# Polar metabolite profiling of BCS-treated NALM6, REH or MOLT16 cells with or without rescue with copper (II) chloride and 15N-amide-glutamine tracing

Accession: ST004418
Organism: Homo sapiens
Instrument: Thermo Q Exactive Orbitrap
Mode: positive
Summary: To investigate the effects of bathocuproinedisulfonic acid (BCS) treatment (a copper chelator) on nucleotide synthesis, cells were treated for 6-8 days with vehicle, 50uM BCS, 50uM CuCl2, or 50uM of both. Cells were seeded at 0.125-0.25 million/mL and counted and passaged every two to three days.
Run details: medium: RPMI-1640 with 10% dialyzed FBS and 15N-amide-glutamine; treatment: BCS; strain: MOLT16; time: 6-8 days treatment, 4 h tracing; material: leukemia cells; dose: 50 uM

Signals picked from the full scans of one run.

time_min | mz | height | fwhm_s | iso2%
4.18 | 146.045 | 1.9e5 | 22 | -
4.18 | 145.097 | 1.3e5 | 10 | -
4.18 | 127.033 | 1.2e5 | 16 | -
4.18 | 327.007 | 1.1e5 | 20 | -
4.18 | 156.085 | 1.1e5 | 19 | -
4.21 | 162.076 | 7.1e5 | 43 | -
4.21 | 258.060 | 1.9e5 | 55 | -
4.21 | 88.022 | 1.7e5 | 291 | -
4.21 | 352.320 | 8.9e4 | 13 | -
4.23 | 199.072 | 1.8e5 | 38 | -
4.23 | 303.070 | 1.6e5 | 27 | -
4.23 | 172.142 | 1.3e5 | 10 | -
4.23 | 844.942 | 1.2e5 | 9 | -
4.23 | 417.997 | 1.2e5 | 9 | -
4.25 | 841.943 | 9.7e5 | 49 | -
4.25 | 285.053 | 1.9e5 | 32 | -
4.25 | 90.108 | 1.6e5 | 22 | -
4.25 | 313.142 | 1.1e5 | 14 | -
4.25 | 214.181 | 9.0e4 | 13 | -
4.28 | 187.072 | 1.5e5 | 19 | -
4.33 | 123.067 | 5.4e5 | 10 | -
4.33 | 134.071 | 4.3e5 | 10 | -
4.33 | 168.077 | 4.0e5 | 12 | -
4.33 | 842.945 | 3.6e5 | 52 | -
4.33 | 217.082 | 3.0e5 | 26 | -
4.33 | 185.104 | 2.9e5 | 22 | -
4.33 | 199.120 | 2.0e5 | 10 | -
4.33 | 175.090 | 9.9e4 | 29 | -
4.35 | 298.102 | 1.5e5 | 93 | -
4.35 | 338.340 | 9.7e4 | 10 | -
4.35 | 173.202 | 8.5e4 | 10 | -
4.37 | 127.039 | 2.3e5 | 45 | -
4.37 | 170.045 | 1.1e5 | 13 | -
4.40 | 154.098 | 1.1e6 | 10 | -
4.40 | 170.093 | 7.3e5 | 9 | -
4.40 | 193.109 | 6.1e5 | 9 | -
4.40 | 150.103 | 6.1e5 | 10 | -
4.40 | 169.109 | 5.6e5 | 10 | -
4.40 | 168.113 | 5.5e5 | 12 | -
4.40 | 165.077 | 5.4e5 | 10 | -
4.40 | 131.082 | 5.1e5 | 10 | -
4.40 | 206.104 | 4.6e5 | 10 | -
4.40 | 194.104 | 4.5e5 | 10 | -
4.40 | 102.066 | 4.5e5 | 14 | -
4.40 | 195.088 | 4.5e5 | 14 | -
4.40 | 184.108 | 4.0e5 | 12 | -
4.40 | 182.093 | 4.0e5 | 12 | -
4.40 | 158.093 | 2.9e5 | 25 | -
4.40 | 189.114 | 2.7e5 | 7 | -
4.40 | 144.113 | 2.6e5 | 33 | -
4.40 | 196.120 | 2.6e5 | 35 | -
4.40 | 171.088 | 2.5e5 | 29 | -
4.40 | 169.072 | 2.4e5 | 16 | -
4.40 | 116.082 | 2.3e5 | 23 | -
4.40 | 154.061 | 2.1e5 | 14 | -
4.40 | 141.103 | 2.0e5 | 6 | -
4.40 | 172.072 | 1.8e5 | 32 | -
4.40 | 200.103 | 1.8e5 | 22 | -
4.40 | 229.119 | 1.8e5 | 12 | -
4.40 | 201.051 | 1.6e5 | 12 | -
4.40 | 173.056 | 1.5e5 | 36 | -
4.40 | 252.098 | 1.5e5 | 30 | -
4.40 | 199.984 | 1.5e5 | 7 | -
4.40 | 100.087 | 1.5e5 | 16 | -
4.40 | 127.098 | 1.4e5 | 23 | -
4.40 | 396.960 | 1.4e5 | 25 | -
4.40 | 90.547 | 1.2e5 | 13 | -
4.40 | 310.110 | 1.1e5 | 16 | -
4.42 | 241.155 | 1.6e5 | 33 | -
4.42 | 286.091 | 1.6e5 | 51 | -
4.42 | 265.062 | 1.4e5 | 46 | -
4.42 | 869.939 | 1.1e5 | 36 | -
4.45 | 101.035 | 1.3e5 | 54 | -
4.45 | 163.112 | 1.2e5 | 26 | -
4.47 | 203.056 | 5.1e5 | 42 | -
4.47 | 483.044 | 2.0e5 | 42 | -
4.47 | 459.975 | 1.1e5 | 49 | -
4.49 | 245.095 | 2.7e5 | 30 | -
4.49 | 90.108 | 2.1e5 | 16 | -
4.49 | 830.903 | 1.7e5 | 144 | -
4.49 | 102.091 | 1.1e5 | 10 | -
4.49 | 449.981 | 1.0e5 | 16 | -
4.49 | 363.083 | 9.3e4 | 12 | -
4.52 | 165.114 | 9.0e5 | 6 | -
4.52 | 152.082 | 8.4e5 | 6 | -
4.52 | 156.077 | 8.1e5 | 6 | -
4.52 | 155.093 | 7.5e5 | 6 | -
4.52 | 169.109 | 7.5e5 | 6 | -
4.52 | 193.109 | 7.1e5 | 6 | -
4.52 | 123.067 | 6.4e5 | 6 | -
4.52 | 181.109 | 5.9e5 | 6 | -
4.52 | 128.082 | 5.6e5 | 6 | -
4.52 | 190.109 | 5.2e5 | 6 | -
4.52 | 183.088 | 4.4e5 | 9 | -
4.52 | 141.077 | 4.2e5 | 17 | -
4.52 | 191.093 | 4.2e5 | 20 | -
4.52 | 197.104 | 4.1e5 | 19 | -
4.52 | 218.104 | 3.6e5 | 33 | -
4.52 | 791.963 | 3.4e5 | 6 | -
4.52 | 180.113 | 3.1e5 | 6 | -
4.52 | 181.072 | 2.9e5 | 32 | -
4.52 | 162.103 | 2.5e5 | 16 | -
4.52 | 248.114 | 2.4e5 | 16 | -
4.52 | 139.062 | 2.1e5 | 26 | -
4.52 | 179.130 | 2.1e5 | 17 | -
4.52 | 115.050 | 1.8e5 | 42 | -
4.52 | 225.069 | 1.7e5 | 9 | -
4.52 | 194.140 | 1.5e5 | 17 | -
4.52 | 166.109 | 1.3e5 | 13 | -
4.52 | 365.089 | 1.3e5 | 10 | -
4.52 | 113.108 | 1.1e5 | 19 | -
4.52 | 479.033 | 1.1e5 | 14 | -
4.54 | 211.054 | 9.4e4 | 9 | -
4.57 | 259.092 | 1.9e5 | 35 | -
4.59 | 278.086 | 3.6e5 | 26 | -
4.59 | 188.056 | 1.4e5 | 38 | -
4.59 | 347.107 | 1.4e5 | 17 | -
4.59 | 187.072 | 8.5e4 | 12 | -
4.62 | 272.076 | 1.1e5 | 32 | -
4.64 | 90.108 | 3.0e5 | 16 | -
4.64 | 414.028 | 2.5e5 | 19 | -
4.64 | 288.090 | 1.8e5 | 46 | -
4.64 | 327.007 | 1.0e5 | 30 | -
4.64 | 164.144 | 8.4e4 | 10 | -
4.66 | 174.057 | 1.6e5 | 46 | -
4.69 | 165.077 | 6.0e5 | 13 | -
4.69 | 178.098 | 4.1e5 | 17 | -
4.69 | 576.004 | 3.3e5 | 28 | -
4.69 | 124.051 | 3.1e5 | 16 | -
4.69 | 177.077 | 3.0e5 | 25 | -
4.69 | 212.103 | 2.9e5 | 22 | -
4.69 | 233.114 | 2.8e5 | 22 | -
4.69 | 224.114 | 2.2e5 | 9 | -
4.69 | 261.108 | 1.6e5 | 14 | -
4.69 | 176.082 | 1.6e5 | 12 | -
4.69 | 187.108 | 1.2e5 | 39 | -
4.69 | 209.092 | 1.0e5 | 7 | -
4.69 | 451.936 | 1.0e5 | 9 | -
4.69 | 267.097 | 9.5e4 | 32 | -
4.71 | 230.113 | 4.1e5 | 26 | -
4.71 | 158.045 | 1.4e5 | 19 | -
4.71 | 132.066 | 1.0e5 | 28 | -
4.71 | 219.057 | 8.6e4 | 12 | -
4.74 | 273.108 | 1.2e5 | 16 | -
4.74 | 331.113 | 1.0e5 | 49 | -
4.74 | 180.066 | 1.0e5 | 9 | -
4.74 | 90.218 | 1.0e5 | 22 | -
4.76 | 177.114 | 4.1e5 | 12 | -
4.76 | 131.082 | 3.4e5 | 12 | -
4.76 | 211.119 | 3.0e5 | 29 | -
4.76 | 187.098 | 3.0e5 | 23 | -
4.76 | 150.066 | 2.5e5 | 38 | -
4.76 | 167.155 | 2.1e5 | 9 | -
4.76 | 208.108 | 2.0e5 | 14 | -
4.76 | 229.119 | 1.8e5 | 16 | -
4.76 | 102.128 | 1.5e5 | 22 | -
4.76 | 75.055 | 1.3e5 | 25 | -
4.78 | 154.098 | 9.7e5 | 12 | -
4.78 | 179.093 | 8.8e5 | 12 | -
4.78 | 193.109 | 8.7e5 | 6 | -
4.78 | 126.066 | 7.9e5 | 12 | -
4.78 | 155.093 | 7.5e5 | 12 | -
4.78 | 169.109 | 7.2e5 | 12 | -
4.78 | 152.082 | 7.1e5 | 12 | -
4.78 | 127.087 | 6.8e5 | 12 | -
4.78 | 175.098 | 6.7e5 | 6 | -
4.78 | 149.082 | 6.7e5 | 12 | -
4.78 | 181.109 | 6.5e5 | 12 | -
4.78 | 138.066 | 6.2e5 | 12 | -
4.78 | 168.113 | 6.1e5 | 7 | -
4.78 | 202.109 | 5.9e5 | 6 | -
4.78 | 167.093 | 5.8e5 | 12 | -
4.78 | 150.103 | 5.8e5 | 12 | -
4.78 | 123.067 | 5.6e5 | 12 | -
4.78 | 170.093 | 5.5e5 | 12 | -
4.78 | 139.098 | 5.4e5 | 12 | -
4.78 | 164.082 | 5.2e5 | 9 | -
4.78 | 194.104 | 5.1e5 | 6 | -
4.78 | 148.087 | 4.8e5 | 12 | -
4.78 | 294.053 | 4.7e5 | 7 | -
4.78 | 128.082 | 4.7e5 | 12 | -
4.78 | 208.120 | 4.6e5 | 9 | -
4.78 | 176.093 | 4.4e5 | 12 | -
4.78 | 191.093 | 4.4e5 | 13 | -
4.78 | 134.071 | 4.2e5 | 12 | -
4.78 | 182.093 | 4.2e5 | 13 | -
4.78 | 209.103 | 4.1e5 | 13 | -
4.78 | 207.124 | 4.0e5 | 13 | -
4.78 | 232.119 | 3.9e5 | 35 | -
4.78 | 153.077 | 3.9e5 | 12 | -
4.78 | 206.104 | 3.8e5 | 10 | -
4.78 | 241.064 | 3.7e5 | 7 | -
4.78 | 197.104 | 3.7e5 | 7 | -
4.78 | 205.109 | 3.5e5 | 16 | -
4.78 | 184.108 | 3.5e5 | 12 | -
4.78 | 164.093 | 3.4e5 | 9 | -
4.78 | 141.077 | 3.3e5 | 12 | -
4.78 | 222.098 | 3.2e5 | 7 | -
4.78 | 194.093 | 3.2e5 | 9 | -
4.78 | 335.015 | 3.2e5 | 6 | -
